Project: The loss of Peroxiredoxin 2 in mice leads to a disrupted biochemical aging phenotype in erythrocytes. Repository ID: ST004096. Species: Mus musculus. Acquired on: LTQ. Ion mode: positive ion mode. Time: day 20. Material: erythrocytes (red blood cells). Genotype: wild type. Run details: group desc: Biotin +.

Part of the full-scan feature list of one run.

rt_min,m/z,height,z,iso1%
4.68,533.5,1.2e4,-,-
4.68,652.4,9.5e3,-,-
4.68,463.2,6.2e3,-,-
4.69,672.1,2.9e4,-,-
4.69,673.3,2.2e4,-,-
4.69,328.2,1.4e4,-,-
4.69,810.2,1.0e4,-,-
4.69,542.0,8.6e3,-,-
4.69,668.9,7.7e3,-,-
4.69,647.5,6.1e3,-,-
4.69,812.4,1.6e4,-,-
4.69,678.9,1.3e4,-,-
4.69,534.4,1.2e4,-,-
4.69,435.2,1.0e4,-,-
4.69,351.3,9.9e3,-,-
4.69,406.3,9.1e3,-,-
4.69,370.3,6.6e3,-,-
4.70,694.2,4.6e4,-,-
4.70,682.9,3.5e4,1,38
4.70,685.5,1.7e4,-,-
4.70,550.3,1.6e4,1,58
4.70,681.3,1.4e4,-,-
4.70,118.2,1.3e4,-,-
4.70,405.2,1.0e4,-,-
4.70,386.2,9.6e3,-,-
4.71,315.1,5.0e4,-,-
4.71,567.8,4.7e4,1,58
4.71,177.0,3.9e4,-,-
4.71,559.0,3.1e4,-,-
4.71,689.7,3.1e4,1,43
4.71,559.9,2.0e4,1,54
4.71,343.2,1.9e4,-,-
4.71,461.4,1.1e4,-,-
4.71,344.2,1.0e4,-,-
4.71,700.8,9.2e3,-,-
4.71,555.2,8.7e3,-,-
4.71,365.2,7.7e3,-,-
4.71,677.0,7.4e3,-,-
4.71,669.7,6.7e3,-,-
4.71,687.7,6.6e3,-,-
4.71,462.1,6.5e3,-,-
4.72,705.1,4.3e4,-,-
4.72,707.6,1.9e4,-,-
4.72,342.1,1.2e4,-,-
4.72,576.5,5.8e4,1,60
4.72,716.3,5.4e4,-,-
4.72,445.3,4.3e4,-,-
4.72,578.4,3.8e4,-,-
4.72,711.9,2.2e4,-,-
4.72,573.2,1.8e4,-,-
4.72,572.4,1.3e4,-,-
4.72,574.2,1.2e4,-,-
4.72,714.2,1.2e4,-,-
4.72,562.7,1.1e4,-,-
4.72,425.2,1.1e4,-,-
4.72,719.4,1.1e4,-,-
4.72,364.2,7.6e3,-,-
4.72,806.2,6.6e3,-,-
4.73,440.2,5.9e4,-,-
4.73,587.3,5.2e4,-,-
4.73,727.1,4.5e4,1,57
4.73,582.0,3.7e4,-,-
4.73,722.7,2.8e4,1,35
4.73,580.3,2.7e4,-,-
4.73,729.7,2.5e4,-,-
4.73,575.2,1.8e4,-,-
4.73,423.1,1.2e4,-,-
4.73,390.4,1.2e4,-,-
4.73,978.6,6.3e3,-,-
4.74,548.3,3.7e4,-,-
4.74,733.8,3.6e4,-,-
4.74,589.1,1.9e4,-,-
4.74,366.3,8.4e3,-,-
4.74,428.2,7.7e3,-,-
4.74,592.8,3.7e4,-,-
4.74,597.2,3.0e4,-,-
4.74,744.6,2.1e4,-,-
4.74,745.0,2.0e4,-,-
4.74,398.1,1.2e4,-,-
4.74,741.8,8.9e3,-,-
4.74,646.3,8.7e3,-,-
4.74,349.2,7.5e3,-,-
4.74,833.5,6.5e3,-,-
4.75,608.2,4.4e4,-,-
4.75,489.4,4.3e4,1,30
4.75,598.1,2.6e4,-,-
4.75,758.1,2.6e4,-,-
4.75,601.4,2.4e4,1,60
4.75,467.0,1.5e4,1,37
4.75,742.9,1.2e4,-,-
4.75,734.2,1.1e4,-,-
4.75,746.9,1.1e4,-,-
4.75,589.6,1.1e4,-,-
4.76,610.4,3.9e4,-,-
4.76,755.7,2.2e4,-,-
4.76,412.4,1.9e4,-,-
4.76,768.2,1.3e4,-,-
4.76,520.2,1.1e4,-,-
4.76,519.1,6.8e3,-,-
4.76,617.0,5.9e4,-,-
4.76,619.1,5.8e4,-,-
4.76,615.7,4.8e4,-,-
4.76,777.9,4.6e4,-,-
4.76,769.3,3.6e4,-,-
4.76,606.7,3.1e4,-,-
4.76,784.9,2.9e4,-,-
4.76,523.2,1.1e4,-,-
4.76,479.4,8.4e3,-,-
4.76,511.2,7.4e3,-,-
4.76,120.2,6.7e3,-,-
4.77,624.4,4.7e4,-,-
4.77,533.4,3.7e4,1,54
4.77,536.8,3.0e4,1,41
4.77,131.2,1.6e4,-,-
4.77,295.4,1.0e4,-,-
4.77,522.9,1.0e4,-,-
4.77,524.2,8.9e3,-,-
4.77,775.6,6.9e3,-,-
4.78,804.1,5.9e4,-,-
4.78,636.8,5.4e4,-,-
4.78,788.9,4.9e4,1,21
4.78,307.2,4.5e4,-,-
4.78,627.8,4.1e4,-,-
4.78,806.9,2.8e4,-,-
4.78,802.2,2.8e4,-,-
4.78,799.8,2.8e4,1,77
4.78,535.3,2.3e4,-,-
4.78,308.2,1.7e4,-,-
4.78,525.2,1.6e4,-,-
4.78,517.6,1.4e4,-,-
4.78,358.3,9.1e3,-,-
4.78,805.6,6.0e4,-,-
4.78,188.1,5.7e4,-,-
4.78,543.9,5.2e4,-,-
4.78,642.0,4.9e4,-,-
4.78,547.4,3.0e4,-,-
4.78,798.1,2.8e4,-,-
4.78,260.1,2.5e4,-,-
4.78,193.2,2.4e4,-,-
4.78,532.2,1.8e4,-,-
4.78,536.3,1.6e4,-,-
4.78,265.2,1.6e4,-,-
4.78,791.3,1.3e4,-,-
4.78,796.7,1.3e4,-,-
4.78,820.7,1.1e4,-,-
4.78,434.7,9.4e3,-,-
4.79,651.0,6.2e4,-,-
4.79,821.9,5.2e4,-,-
4.79,654.3,5.1e4,-,-
4.79,813.3,3.1e4,-,-
4.79,552.3,2.9e4,-,-
4.79,808.7,1.7e4,-,-
4.79,429.3,9.3e3,-,-
4.80,832.9,5.8e4,1,44
4.80,828.3,4.2e4,-,-
4.80,328.4,1.3e4,-,-
4.80,369.4,1.1e4,-,-
4.80,390.5,9.8e3,-,-
4.80,320.2,9.2e3,-,-
4.80,577.4,5.7e4,-,-
4.80,562.4,5.2e4,-,-
4.80,272.1,4.9e4,-,-
4.80,567.6,4.2e4,-,-
4.80,560.3,4.1e4,-,-
4.80,266.2,3.3e4,-,-
4.80,851.7,3.3e4,1,77
4.80,835.3,2.4e4,-,-
4.80,810.5,2.4e4,-,-
4.80,333.2,1.4e4,-,-
4.81,677.4,5.9e4,-,-
4.81,584.3,5.2e4,-,-
4.81,238.1,1.2e4,-,-
4.81,356.2,1.2e4,-,-
4.81,309.2,1.1e4,-,-
4.81,347.2,8.8e3,-,-
4.82,585.1,5.7e4,-,-
4.82,883.3,5.1e4,-,-
4.82,877.7,4.1e4,1,20
4.82,846.4,3.5e4,-,-
4.82,720.9,3.1e4,-,-
4.82,886.1,2.9e4,-,-
4.82,336.2,1.5e4,-,-
4.83,893.9,4.0e4,-,-
4.83,916.5,3.9e4,-,-
4.83,910.0,3.5e4,-,-
4.83,928.2,2.4e4,-,-
4.83,907.2,9.9e3,-,-
4.84,543.6,6.3e4,1,57
4.84,739.9,5.2e4,-,-
4.84,741.5,4.5e4,-,-
4.84,538.2,2.9e4,-,-
4.84,529.3,1.8e4,-,-
4.84,921.5,1.7e4,-,-
4.84,934.3,1.3e4,-,-
4.84,276.1,1.1e4,-,-
4.84,550.6,5.5e4,-,-
4.84,282.3,3.4e4,-,-
4.85,669.5,5.9e4,-,-
4.85,969.3,5.7e4,-,-
4.85,769.5,4.4e4,-,-
